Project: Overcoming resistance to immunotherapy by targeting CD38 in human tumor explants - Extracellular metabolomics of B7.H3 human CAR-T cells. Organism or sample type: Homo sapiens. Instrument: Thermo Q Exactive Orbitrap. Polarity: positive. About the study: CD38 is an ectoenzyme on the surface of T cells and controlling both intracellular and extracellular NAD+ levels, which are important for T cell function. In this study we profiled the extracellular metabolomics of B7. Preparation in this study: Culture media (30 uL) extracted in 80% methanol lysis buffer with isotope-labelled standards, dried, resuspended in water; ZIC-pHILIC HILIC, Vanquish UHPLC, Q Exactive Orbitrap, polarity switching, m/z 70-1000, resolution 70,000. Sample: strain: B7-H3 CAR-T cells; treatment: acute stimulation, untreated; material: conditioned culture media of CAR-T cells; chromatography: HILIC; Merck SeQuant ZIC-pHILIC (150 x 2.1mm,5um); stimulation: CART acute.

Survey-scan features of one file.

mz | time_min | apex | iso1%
342.140 | 9.59 | 1.1e6 | -
181.109 | 9.59 | 5.7e5 | -
189.087 | 9.59 | 5.4e5 | -
318.130 | 9.59 | 5.1e5 | -
173.056 | 9.59 | 4.3e5 | -
191.066 | 9.61 | 2.6e6 | -
86.060 | 9.61 | 2.4e6 | -
87.044 | 9.61 | 2.0e6 | -
210.088 | 9.61 | 1.7e6 | 13
249.096 | 9.61 | 1.4e6 | -
868.870 | 9.61 | 1.1e6 | -
88.076 | 9.61 | 1.1e6 | -
238.119 | 9.61 | 9.7e5 | -
186.088 | 9.61 | 9.6e5 | -
153.066 | 9.61 | 9.1e5 | -
375.151 | 9.61 | 7.8e5 | -
152.034 | 9.61 | 6.4e5 | -
158.154 | 9.61 | 5.9e5 | -
204.111 | 9.61 | 4.7e5 | -
267.098 | 9.63 | 2.8e6 | -
126.055 | 9.63 | 1.8e6 | -
120.045 | 9.63 | 1.7e6 | -
124.087 | 9.63 | 1.4e6 | -
876.882 | 9.63 | 1.1e6 | 88
148.097 | 9.63 | 8.1e5 | -
330.123 | 9.63 | 7.6e5 | -
229.082 | 9.63 | 6.3e5 | -
245.077 | 9.63 | 6.1e5 | -
869.370 | 9.63 | 5.3e5 | -
951.265 | 9.63 | 4.7e5 | -
256.093 | 9.63 | 4.6e5 | -
391.285 | 9.65 | 1.1e6 | -
228.111 | 9.65 | 6.1e5 | -
326.108 | 9.65 | 5.6e5 | -
339.104 | 9.65 | 5.5e5 | -
289.080 | 9.65 | 4.1e5 | -
312.068 | 9.67 | 9.1e5 | -
302.098 | 9.67 | 7.5e5 | -
145.050 | 9.67 | 4.6e5 | -
268.093 | 9.69 | 8.8e5 | -
219.098 | 9.69 | 7.9e5 | -
274.104 | 9.69 | 7.6e5 | -
118.065 | 9.69 | 6.2e5 | -
156.084 | 9.69 | 5.7e5 | -
317.146 | 9.69 | 5.0e5 | -
301.151 | 9.69 | 5.0e5 | -
951.154 | 9.69 | 4.7e5 | -
213.048 | 9.69 | 4.7e5 | -
391.174 | 9.69 | 4.4e5 | -
172.116 | 9.69 | 4.3e5 | -
306.149 | 9.69 | 4.3e5 | -
175.119 | 9.71 | 1.6e6 | -
365.106 | 9.71 | 1.4e6 | 20
157.074 | 9.71 | 1.0e6 | -
324.068 | 9.71 | 7.9e5 | -
150.014 | 9.71 | 7.6e5 | -
156.072 | 9.71 | 4.6e5 | -
139.050 | 9.71 | 4.5e5 | -
311.095 | 9.73 | 1.1e6 | -
205.118 | 9.73 | 6.9e5 | -
950.708 | 9.73 | 6.3e5 | -
156.082 | 9.73 | 4.7e5 | -
315.154 | 9.74 | 1.0e6 | -
146.165 | 9.74 | 7.6e5 | -
156.070 | 9.74 | 7.0e5 | -
79.043 | 9.74 | 5.1e5 | -
152.035 | 9.74 | 4.9e5 | -
123.055 | 9.74 | 4.1e5 | -
125.071 | 9.76 | 2.8e6 | 9
235.129 | 9.76 | 2.3e6 | -
150.076 | 9.76 | 1.6e6 | -
384.115 | 9.76 | 1.6e6 | 18
154.098 | 9.76 | 6.5e5 | -
399.145 | 9.76 | 5.7e5 | -
184.028 | 9.76 | 5.2e5 | -
117.066 | 9.76 | 4.6e5 | -
110.057 | 9.78 | 2.7e6 | -
198.088 | 9.78 | 2.6e6 | -
216.063 | 9.78 | 1.5e6 | -
136.064 | 9.78 | 1.2e6 | -
178.071 | 9.78 | 5.7e5 | -
300.130 | 9.78 | 4.7e5 | -
353.119 | 9.80 | 1.0e6 | -
243.074 | 9.80 | 7.1e5 | -
495.126 | 9.80 | 6.3e5 | -
252.108 | 9.80 | 5.1e5 | -
194.085 | 9.82 | 1.0e6 | -
224.067 | 9.82 | 1.0e6 | -
202.180 | 9.82 | 5.5e5 | -
238.045 | 9.82 | 4.5e5 | -
176.110 | 9.82 | 4.1e5 | -
130.055 | 9.84 | 1.2e6 | -
131.034 | 9.84 | 1.2e6 | -
153.071 | 9.84 | 8.0e5 | -
279.159 | 9.84 | 4.5e5 | -
361.059 | 9.84 | 4.0e5 | -
164.092 | 9.86 | 2.0e6 | -
131.047 | 9.86 | 8.1e5 | -
215.114 | 9.86 | 7.2e5 | -
89.055 | 9.86 | 6.4e5 | -
